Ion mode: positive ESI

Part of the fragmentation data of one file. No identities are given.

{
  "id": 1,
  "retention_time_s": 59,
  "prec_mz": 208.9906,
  "peaks": [[144.0325, 100], [103.0062, 78], [126.0220, 49], [67.9249, 45], [167.9641, 44], [121.0166, 38], [82.9482, 26], [84.9958, 25], [123.9745, 18], [185.9747, 9], [162.9587, 8], [113.0017, 5], [109.9027, 4]]
}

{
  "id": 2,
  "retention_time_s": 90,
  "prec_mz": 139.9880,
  "peaks": [[98.9845, 100], [111.0443, 15], [80.9741, 14], [62.9637, 13], [95.0132, 10], [121.0398, 6], [93.0533, 5], [55.0550, 5], [67.0548, 4], [69.0705, 4], [53.0393, 3]]
}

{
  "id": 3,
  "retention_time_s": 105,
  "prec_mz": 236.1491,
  "peaks": [[58.0658, 100], [154.9773, 38], [131.9614, 30], [120.0809, 26], [87.0445, 24], [166.0863, 21], [147.0441, 19], [69.9616, 18], [75.0446, 16], [111.9845, 11], [71.9408, 10], [196.0036, 8], [105.0701, 8]]
}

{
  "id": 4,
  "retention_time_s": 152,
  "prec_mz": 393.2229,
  "peaks": [[309.1807, 100], [86.0969, 24], [231.1703, 21], [164.1071, 17], [196.0968, 12], [72.0813, 10], [212.1279, 9], [150.0915, 9], [81.0340, 8], [97.0288, 8], [127.0390, 7], [108.0447, 7], [69.0703, 6], [99.0443, 6], [263.1753, 6], [135.0806, 5], [118.0863, 5], [243.1702, 4], [111.0442, 4], [55.0548, 3]]
}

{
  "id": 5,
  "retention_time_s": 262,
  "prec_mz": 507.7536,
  "peaks": [[507.7535, 100], [136.0757, 74], [207.1127, 52], [229.1545, 45], [110.0715, 24], [327.1224, 17], [345.1328, 12], [151.0388, 10], [489.2085, 10], [423.2229, 10], [438.2090, 9], [195.0877, 9], [167.0927, 9], [311.1455, 9], [86.0968, 7], [453.2334, 7], [292.1280, 6], [72.0813, 6], [122.0714, 4], [276.1090, 3]]
}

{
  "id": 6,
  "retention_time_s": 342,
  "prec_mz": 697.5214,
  "peaks": [[585.4404, 100], [340.2592, 47], [471.3537, 46], [453.3432, 45], [435.3324, 42], [228.1590, 30], [209.1646, 28], [114.0915, 18], [145.0497, 7]]
}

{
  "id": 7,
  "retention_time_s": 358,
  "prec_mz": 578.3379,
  "peaks": [[219.1741, 100], [201.1636, 68], [109.1014, 33], [537.8784, 27], [85.0288, 26], [145.0494, 26], [95.0859, 26], [325.1126, 17], [127.0390, 17], [237.1846, 16], [163.0599, 13], [419.8517, 13], [399.2374, 10], [173.1325, 10], [478.8657, 10], [119.0855, 10], [191.1429, 8], [255.1949, 7], [69.0701, 4]]
}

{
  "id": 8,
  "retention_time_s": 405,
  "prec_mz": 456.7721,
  "peaks": [[89.0601, 100], [133.0860, 58], [448.2586, 40], [69.0341, 28], [177.1121, 22], [99.0444, 16], [456.7721, 15], [111.0443, 13], [241.1357, 11], [263.1490, 11], [285.1616, 10], [155.0702, 9], [73.0289, 9], [307.1747, 8], [219.1228, 7], [329.1877, 6], [199.0964, 6], [404.2328, 5], [122.0652, 5], [117.0911, 4], [144.0780, 4], [426.2451, 4]]
}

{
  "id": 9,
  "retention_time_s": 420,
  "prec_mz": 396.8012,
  "peaks": [[114.0916, 100], [396.8011, 78], [387.7958, 19], [96.0811, 15], [209.1647, 13], [227.1752, 8], [69.0705, 7], [322.2488, 5], [340.2583, 4], [79.0547, 3]]
}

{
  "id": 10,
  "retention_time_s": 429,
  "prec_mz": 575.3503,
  "peaks": [[575.3508, 100], [89.0601, 72], [566.8376, 69], [133.0860, 47], [177.1121, 17], [111.0443, 12], [99.0444, 9], [221.1383, 9], [558.3242, 7], [533.8843, 6], [307.1745, 6], [263.1487, 6], [155.0701, 5], [480.8051, 5], [283.1755, 5], [359.7141, 5], [241.1358, 4], [199.1254, 4], [327.2010, 4], [415.2538, 4]]
}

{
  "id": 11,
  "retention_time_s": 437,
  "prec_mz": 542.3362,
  "peaks": [[531.3197, 100], [133.0860, 52], [525.6444, 47], [177.1122, 22], [415.2534, 8], [283.1749, 7], [239.1490, 7], [327.2010, 7], [221.1384, 6], [459.2804, 6], [195.1228, 6], [503.3064, 6], [371.2275, 6], [542.3371, 5], [155.0702, 4], [331.1745, 3], [499.2758, 3]]
}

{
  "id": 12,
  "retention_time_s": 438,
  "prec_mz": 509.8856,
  "peaks": [[509.8856, 100], [114.0916, 32], [209.1649, 9], [228.1594, 9], [226.1913, 9], [96.0812, 5], [322.2488, 5], [341.2435, 4], [453.3403, 3], [435.3322, 3]]
}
